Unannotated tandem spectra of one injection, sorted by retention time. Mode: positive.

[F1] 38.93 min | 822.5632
vs above 70% of base peak:
184.073
m 10-30%:
639.494 681.504
w below 10%:
124.999 763.482

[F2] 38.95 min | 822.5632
vs above 70% of base peak:
804.553
s 30-70%:
681.537 763.518
m 10-30%:
184.085 779.552
w below 10%:
431.216 480.340 554.239 699.630 704.487 724.541 786.476

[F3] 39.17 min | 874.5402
vs above 70% of base peak:
689.590 856.519
s 30-70%:
787.543 874.552
m 10-30%:
532.597 707.588 769.631
w below 10%:
677.354 733.517 788.378 811.644 814.631 831.485 857.306

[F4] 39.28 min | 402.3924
vs above 70% of base peak:
118.041
s 30-70%:
283.263
m 10-30%:
135.039 252.885 384.331
w below 10%:
178.821 232.275 250.249 262.910 280.254 371.415

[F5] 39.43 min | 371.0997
vs above 70% of base peak:
339.325
s 30-70%:
195.035 285.009 340.328
m 10-30%:
116.968 355.069
w below 10%:
266.999 268.949 268.976 299.060 310.996

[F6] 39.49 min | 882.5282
vs above 70% of base peak:
699.541
s 30-70%:
624.522
m 10-30%:
698.504 797.481
w below 10%:
623.452 697.505 786.505 866.541

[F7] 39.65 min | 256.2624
vs above 70% of base peak:
238.180 239.149
s 30-70%:
172.204 196.188
m 10-30%:
100.017 112.137 156.202 167.134 177.110 210.127 212.129 214.113
w below 10%:
152.957 199.146

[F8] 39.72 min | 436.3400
vs above 70% of base peak:
98.984
s 30-70%:
154.122 171.149
m 10-30%:
149.023 155.126 172.152 172.168 210.950
w below 10%:
212.947 248.792 251.046 294.026

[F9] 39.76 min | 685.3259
vs above 70% of base peak:
430.172
s 30-70%:
429.127 504.764 600.189 649.895 652.228 666.994
m 10-30%:
205.214 211.067 265.205 340.943 566.279 621.542 640.609

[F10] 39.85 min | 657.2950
vs above 70% of base peak:
639.687
s 30-70%:
274.176 292.158 339.416 341.341 454.275 514.218 558.817 583.640 627.034
m 10-30%:
299.283 301.338 374.974 415.937

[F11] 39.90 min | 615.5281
vs above 70% of base peak:
597.388 606.650
s 30-70%:
374.186 451.387 486.892 533.241 572.342 580.423 588.399 591.900
m 10-30%:
333.260 452.420 511.368 570.995

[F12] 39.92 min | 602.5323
vs above 70% of base peak:
584.710
s 30-70%:
265.260 266.265 320.210 321.252 413.968 515.989 544.397 559.387 585.820
m 10-30%:
131.026 157.069 337.373 433.344

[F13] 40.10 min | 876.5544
vs above 70% of base peak:
789.442
m 10-30%:
461.202 509.203
w below 10%:
184.073 196.234 207.998 226.928 485.200 551.586 659.522 691.518 822.125 854.142

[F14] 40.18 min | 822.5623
vs above 70% of base peak:
804.565
m 10-30%:
183.935
w below 10%:
496.298 586.347 604.448 681.547 724.645 763.580 779.472 805.354

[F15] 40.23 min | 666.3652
vs above 70% of base peak:
621.309
s 30-70%:
509.184
m 10-30%:
279.113 453.121 565.246
w below 10%:
215.142 223.051 271.205 335.176 433.152

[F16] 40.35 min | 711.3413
vs above 70% of base peak:
651.144 692.569 694.316
s 30-70%:
590.637 613.469 665.711
m 10-30%:
390.191 493.458 583.224 607.549 612.696 626.320 667.332 701.960

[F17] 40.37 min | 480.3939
vs above 70% of base peak:
435.310
s 30-70%:
480.400
m 10-30%:
434.279
w below 10%:
462.349

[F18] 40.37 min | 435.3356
vs above 70% of base peak:
98.984
s 30-70%:
154.122 171.149
m 10-30%:
210.950
w below 10%:
100.989 208.952 212.947 322.916

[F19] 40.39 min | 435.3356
vs above 70% of base peak:
322.891
s 30-70%:
324.883
m 10-30%:
141.125 171.108 276.159 290.159 291.205 320.964 417.360 418.331
w below 10%:
127.081 142.177 210.868 277.164

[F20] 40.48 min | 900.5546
vs above 70% of base peak:
813.439
m 10-30%:
485.201 509.202
w below 10%:
142.947 184.072 186.190 205.954 212.146 286.990 463.436 722.319 735.193 834.779 846.383

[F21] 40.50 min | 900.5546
vs above 70% of base peak:
813.423
m 10-30%:
814.497
w below 10%:
512.352 600.483 715.570 789.296 820.187 841.912 882.631 883.559

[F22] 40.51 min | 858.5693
vs above 70% of base peak:
207.997
s 30-70%:
673.513
m 10-30%:
120.966 184.073 651.534
w below 10%:
91.054 106.849 110.021 111.011 357.677 364.437 426.108 477.149 771.486

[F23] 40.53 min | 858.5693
vs above 70% of base peak:
673.544
s 30-70%:
771.593
m 10-30%:
651.532 760.549
w below 10%:
207.892 402.339 671.636 672.542 674.312 691.616 773.207 799.434 801.057 840.711

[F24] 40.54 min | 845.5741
vs above 70% of base peak:
219.173
m 10-30%:
184.072 217.157 346.175
w below 10%:
116.960 217.820 227.830 260.164 294.167 295.826 297.133 366.658 500.735 540.076

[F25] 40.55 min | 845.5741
vs above 70% of base peak:
564.322 632.367
s 30-70%:
219.113
m 10-30%:
217.071 346.187 506.287 576.168 688.431 786.471 827.623
w below 10%:
203.108 507.227 508.241 802.673

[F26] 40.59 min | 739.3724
vs above 70% of base peak:
641.568
s 30-70%:
299.148 313.221 337.311 444.305 483.134 535.363 566.530 597.800 614.493 640.541 657.453 680.045 721.976

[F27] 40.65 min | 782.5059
vs above 70% of base peak:
219.173
s 30-70%:
260.163 346.175
m 10-30%:
184.073 303.169

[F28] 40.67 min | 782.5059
vs above 70% of base peak:
564.351
s 30-70%:
260.133 346.141
w below 10%:
184.058 219.109 244.118 303.117 563.707 565.149 641.629 723.576 764.612

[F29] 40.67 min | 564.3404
vs above 70% of base peak:
219.174
s 30-70%:
260.164
m 10-30%:
346.175

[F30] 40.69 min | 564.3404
vs above 70% of base peak:
346.151
m 10-30%:
219.122 260.135

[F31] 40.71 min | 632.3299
vs above 70% of base peak:
576.324
s 30-70%:
163.014 614.460
m 10-30%:
179.152 376.210 410.218
w below 10%:
149.075 305.197 350.374 533.610 575.697 596.203 599.652 615.672

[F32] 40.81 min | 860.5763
vs above 70% of base peak:
675.535
s 30-70%:
773.386
m 10-30%:
207.964 653.640 762.557 775.495 817.477 842.482
w below 10%:
511.310 600.569 719.515 801.524 824.299 828.407

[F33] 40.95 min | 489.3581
vs above 70% of base peak:
472.348
s 30-70%:
350.325 471.361
m 10-30%:
406.308 473.347
w below 10%:
206.018 208.016 220.061 351.329 388.297 407.305 436.426

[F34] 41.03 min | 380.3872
vs above 70% of base peak:
247.284 296.177 324.237 345.344
s 30-70%:
198.030 212.207 254.124 310.315 346.312 362.266 363.265
m 10-30%:
234.136 241.253 265.268

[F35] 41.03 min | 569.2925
vs above 70% of base peak:
457.168
m 10-30%:
401.105 513.230

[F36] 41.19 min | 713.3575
vs above 70% of base peak:
694.615
s 30-70%:
425.988 457.337 589.549 599.517 615.593 627.858 649.602 653.444 695.607 696.549
m 10-30%:
474.087 670.576 679.342

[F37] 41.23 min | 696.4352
vs above 70% of base peak:
595.368
s 30-70%:
651.434
m 10-30%:
653.329
w below 10%:
253.090 319.200 341.372 442.477 592.363 609.369 610.680 622.061 652.614 677.728 678.710

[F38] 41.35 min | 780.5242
vs above 70% of base peak:
639.578
s 30-70%:
762.603
m 10-30%:
184.022 682.656 719.647 720.604 721.435 737.623
w below 10%:
595.552 629.501 640.440 722.738 748.576 771.117

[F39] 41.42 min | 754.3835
vs above 70% of base peak:
655.654
s 30-70%:
183.971
m 10-30%:
472.098 612.710 633.707 654.590 656.738 694.481 695.497 735.605 736.557
w below 10%:
480.536 533.869 613.510

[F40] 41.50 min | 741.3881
vs above 70% of base peak:
681.429
s 30-70%:
678.420
m 10-30%:
184.049 287.079 459.377 600.725 625.723 643.593 682.460 696.468 723.523 724.531
w below 10%:
683.472 732.051

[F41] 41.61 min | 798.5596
vs above 70% of base peak:
780.547
m 10-30%:
183.980 798.549
w below 10%:
184.980 496.346 657.482 739.532 755.561 781.149

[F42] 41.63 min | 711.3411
vs above 70% of base peak:
612.644
s 30-70%:
263.194 311.357 694.324
m 10-30%:
371.336 397.323 455.166 461.397 572.193 590.669 609.792 613.748 692.393 693.072

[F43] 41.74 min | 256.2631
vs above 70% of base peak:
238.227
s 30-70%:
102.046
m 10-30%:
109.110 143.008 153.147 194.245 198.139 210.132 239.092
w below 10%:
150.100 167.108 173.995 197.115 214.086

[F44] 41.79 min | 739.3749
vs above 70% of base peak:
597.644 641.585 721.765
s 30-70%:
178.976 364.196 445.678 470.515 503.420 548.163 554.619 602.292 628.944 640.596 682.898

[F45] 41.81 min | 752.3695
vs above 70% of base peak:
653.558
s 30-70%:
184.162 667.108 692.487 733.598 734.617
m 10-30%:
313.336 364.382 371.296 391.188 567.612 611.536 696.263 714.873

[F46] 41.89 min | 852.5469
vs above 70% of base peak:
183.958 667.601
m 10-30%:
765.456 834.595
w below 10%:
341.320 542.276 634.463 649.716 665.591 666.562 668.580 747.602 754.634 835.552

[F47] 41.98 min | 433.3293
vs above 70% of base peak:
275.064 289.057
s 30-70%:
127.097 141.071 320.870 322.889
m 10-30%:
85.090 293.176 307.079
w below 10%:
99.050 149.026 210.815 318.896 321.926

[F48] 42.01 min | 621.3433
vs above 70% of base peak:
415.161
m 10-30%:
225.008 239.034 337.130 565.318
w below 10%:
161.034 173.051 229.018 281.106 295.185 351.266 433.156 509.216

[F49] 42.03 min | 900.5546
vs above 70% of base peak:
813.585
m 10-30%:
882.610
w below 10%:
618.643 640.593 652.737 715.782 728.569 784.096 815.596 840.751 842.556 857.553 868.499 892.207

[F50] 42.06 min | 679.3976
vs above 70% of base peak:
621.345
s 30-70%:
184.073
m 10-30%:
340.004
w below 10%:
106.852 124.093 255.840 304.029 308.324 415.173 445.763 532.348 547.773 547.811 657.026

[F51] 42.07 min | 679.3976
vs above 70% of base peak:
670.006
s 30-70%:
184.060 319.351 345.308 395.191 468.349 519.397 557.326 589.630 597.960 660.493 661.609 662.466
m 10-30%:
623.786

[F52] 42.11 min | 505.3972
vs above 70% of base peak:
505.398
m 10-30%:
487.404 488.317
w below 10%:
274.278 393.300 419.860 445.324 447.296 460.287 461.665 463.304 469.657 477.317 497.122

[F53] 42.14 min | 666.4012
vs above 70% of base peak:
621.309
s 30-70%:
509.184
m 10-30%:
227.200 565.245
w below 10%:
215.142 223.051 271.204 279.114 281.285 335.176 433.154 453.121

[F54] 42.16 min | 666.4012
vs above 70% of base peak:
309.236
s 30-70%:
621.388
m 10-30%:
648.510
w below 10%:
155.124 193.099 199.099 291.306 342.367 382.232 447.549 550.424 586.350 610.367 649.554

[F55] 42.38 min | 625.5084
vs above 70% of base peak:
313.232 314.353 315.318 345.388
s 30-70%:
131.101 155.967 181.023 223.201 293.215 294.353 319.213 341.293 368.379 369.178

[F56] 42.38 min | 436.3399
vs above 70% of base peak:
98.984
m 10-30%:
149.023 210.950
w below 10%:
154.122 171.148 212.947 213.170 221.846 251.046 324.236 349.846

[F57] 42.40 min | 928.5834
vs above 70% of base peak:
286.990
m 10-30%:
287.993 623.501
w below 10%:
268.979 305.000 313.273 766.444

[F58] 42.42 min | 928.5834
vs above 70% of base peak:
623.531
s 30-70%:
286.961
w below 10%:
287.909 663.519 664.543 883.465

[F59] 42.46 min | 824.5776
vs above 70% of base peak:
184.010 806.592
m 10-30%:
765.529
w below 10%:
341.381 496.405 522.330 524.365 641.663 665.535 683.633 788.567 807.412

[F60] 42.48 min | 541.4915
vs above 70% of base peak:
523.456
s 30-70%:
481.351 485.342 506.523 524.394
m 10-30%:
201.136 313.274 339.348 365.427 409.206 463.850 467.283 482.968 504.146

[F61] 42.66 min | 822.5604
vs above 70% of base peak:
804.573
m 10-30%:
183.967 496.420
w below 10%:
478.373 604.364 681.550 763.536

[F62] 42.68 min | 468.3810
vs above 70% of base peak:
365.195
s 30-70%:
309.125 329.137 367.135
m 10-30%:
311.166 423.262
w below 10%:
396.470 450.385 451.414

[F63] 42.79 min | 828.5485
vs above 70% of base peak:
183.933
s 30-70%:
687.573 785.497 810.517
w below 10%:
550.418 643.580 705.547 741.445 769.474 811.548

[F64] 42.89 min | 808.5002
vs above 70% of base peak:
623.465
m 10-30%:
183.969 667.489
w below 10%:
313.271 385.249 624.235 666.563 710.633 790.647

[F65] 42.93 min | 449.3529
vs above 70% of base peak:
141.095 291.137 308.170 309.135
s 30-70%:
142.043 290.132 431.425
m 10-30%:
143.060 289.248 307.113 389.376
w below 10%:
377.373 386.030 433.155

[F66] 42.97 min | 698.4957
vs above 70% of base peak:
639.507
s 30-70%:
600.475 653.408 689.485
m 10-30%:
525.396 574.604 612.963 638.440
w below 10%:
413.477 441.173 519.352 636.522 656.464 681.528

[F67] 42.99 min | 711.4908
vs above 70% of base peak:
530.522
s 30-70%:
263.289 529.560 531.615
m 10-30%:
528.530 547.649 548.643 549.799 575.549 692.650
w below 10%:
297.248 517.582 546.505 693.602

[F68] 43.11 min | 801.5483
vs above 70% of base peak:
219.159 783.500
s 30-70%:
184.038 202.922 306.037 616.457 728.308 742.467 743.367
m 10-30%:
472.660 533.326 560.173 626.376 642.430

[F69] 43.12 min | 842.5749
vs above 70% of base peak:
622.453 824.582
s 30-70%:
662.538
m 10-30%:
183.985 524.382 783.522 806.656
w below 10%:
484.303 485.252 506.446 648.404 657.532 744.565 791.029

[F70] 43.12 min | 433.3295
vs above 70% of base peak:
98.984
s 30-70%:
149.023 210.949
m 10-30%:
208.952 350.241 416.288
w below 10%:
170.096 208.069 212.946 292.298 320.917 322.915

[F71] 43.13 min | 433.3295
vs above 70% of base peak:
320.932 322.852
s 30-70%:
416.293
m 10-30%:
275.222 289.194 319.030 415.483
w below 10%:
141.036 209.002 210.929 307.328 350.364 377.247 417.328

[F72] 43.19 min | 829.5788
vs above 70% of base peak:
207.997
s 30-70%:
645.485
m 10-30%:
120.966 184.073 219.174 623.500 671.499
w below 10%:
110.021 164.008 185.076 220.177 487.219 663.493 689.507

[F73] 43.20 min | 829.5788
vs above 70% of base peak:
645.496
s 30-70%:
743.475 812.548
m 10-30%:
207.904 623.537 732.578
w below 10%:
219.159 220.128 500.257 663.560

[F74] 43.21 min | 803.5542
vs above 70% of base peak:
219.072 220.068 786.612
s 30-70%:
785.707
m 10-30%:
184.111 221.061 730.501 760.594
w below 10%:
203.091 562.352 618.471 662.572 673.701 729.567

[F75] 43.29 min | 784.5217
vs above 70% of base peak:
184.073
m 10-30%:
219.173 220.176 686.430
w below 10%:
203.143 260.163 275.770 308.344 315.701 346.176 359.991 436.338 528.390 714.976

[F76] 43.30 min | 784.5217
vs above 70% of base peak:
686.474 728.523
s 30-70%:
219.197 437.348 566.341 769.632
m 10-30%:
554.431 610.286 684.455 713.370 770.433
w below 10%:
533.378 740.938 767.890

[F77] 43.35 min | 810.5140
vs above 70% of base peak:
184.073 810.516
m 10-30%:
625.508
w below 10%:
95.085 125.000 185.076 207.997 241.154 313.272 371.178 372.178 373.180 591.347 712.538

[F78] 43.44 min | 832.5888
vs above 70% of base peak:
184.073 207.997
s 30-70%:
120.966
m 10-30%:
110.021 219.174 220.177
w below 10%:
95.085 125.000 131.085 209.001 210.001 221.181 283.017 647.491

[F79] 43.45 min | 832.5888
vs above 70% of base peak:
647.506
s 30-70%:
745.454
m 10-30%:
207.954 625.638 646.536 734.632 814.534
w below 10%:
219.123 220.147 282.984 645.419 691.693 744.612 773.576

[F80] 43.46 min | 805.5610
vs above 70% of base peak:
370.172
s 30-70%:
588.339
m 10-30%:
152.006 219.174 241.156

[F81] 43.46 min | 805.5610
vs above 70% of base peak:
588.360
s 30-70%:
370.149
w below 10%:
241.128

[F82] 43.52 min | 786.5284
vs above 70% of base peak:
183.933 768.650
s 30-70%:
743.717 759.053
m 10-30%:
437.269 458.385 477.434 528.213 615.557 645.571 646.609 649.612 727.436 758.450

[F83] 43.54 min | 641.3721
vs above 70% of base peak:
195.045 578.565 623.673
s 30-70%:
341.265
m 10-30%:
365.367 375.144 395.384 471.303 517.475 581.636 585.335 605.641 609.675 624.637

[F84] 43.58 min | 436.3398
vs above 70% of base peak:
98.984
s 30-70%:
154.122 171.149 172.152
m 10-30%:
155.126 210.949 212.946 251.046 324.195
w below 10%:
106.850 149.023 261.252 281.062 324.226

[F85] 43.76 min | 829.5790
vs above 70% of base peak:
184.073 219.173
m 10-30%:
185.077
w below 10%:
146.078 166.165 214.085 228.148 250.861 255.207 470.838 530.093 641.907

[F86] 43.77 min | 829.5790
vs above 70% of base peak:
219.099
m 10-30%:
184.057 203.140
w below 10%:
185.000 448.151 504.145 728.456 784.187

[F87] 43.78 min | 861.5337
vs above 70% of base peak:
601.553 763.455
m 10-30%:
599.504 600.623 676.572 843.498
w below 10%:
270.108 313.248 314.305 344.353 557.229 720.565 721.572 722.630

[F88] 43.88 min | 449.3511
vs above 70% of base peak:
290.137 291.218
s 30-70%:
140.999 142.058 289.120 308.250 309.247
m 10-30%:
143.152 313.239 393.358 431.369
w below 10%:
86.097 389.423 413.250

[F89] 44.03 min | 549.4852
vs above 70% of base peak:
549.483
s 30-70%:
237.198
m 10-30%:
265.227
w below 10%:
123.007 149.083 165.055 211.117 219.179 239.284 293.224 313.203 462.054 475.416 531.643

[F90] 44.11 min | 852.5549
vs above 70% of base peak:
184.073
s 30-70%:
765.442
m 10-30%:
341.303 667.522
w below 10%:
91.054 177.089 200.091 263.980 312.227 489.762 514.912 557.329 594.297 844.181

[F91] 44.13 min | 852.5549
vs above 70% of base peak:
667.585 834.675
s 30-70%:
765.631
m 10-30%:
184.083 666.733 786.500 807.641
w below 10%:
325.923 509.230 624.635 766.586 794.790 820.766 836.017

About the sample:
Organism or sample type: Mus musculus
Instrument: LTQ Orbitrap Velos
This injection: method: LC-MS/MS lipidomics, positive mode, C18 150 mm; extract: MPLEx chloroform/methanol, lipid phase; strain: C57BL/6J; treatment: wild-type West Nile virus; material: brain cortex; time: 6 days
Dataset: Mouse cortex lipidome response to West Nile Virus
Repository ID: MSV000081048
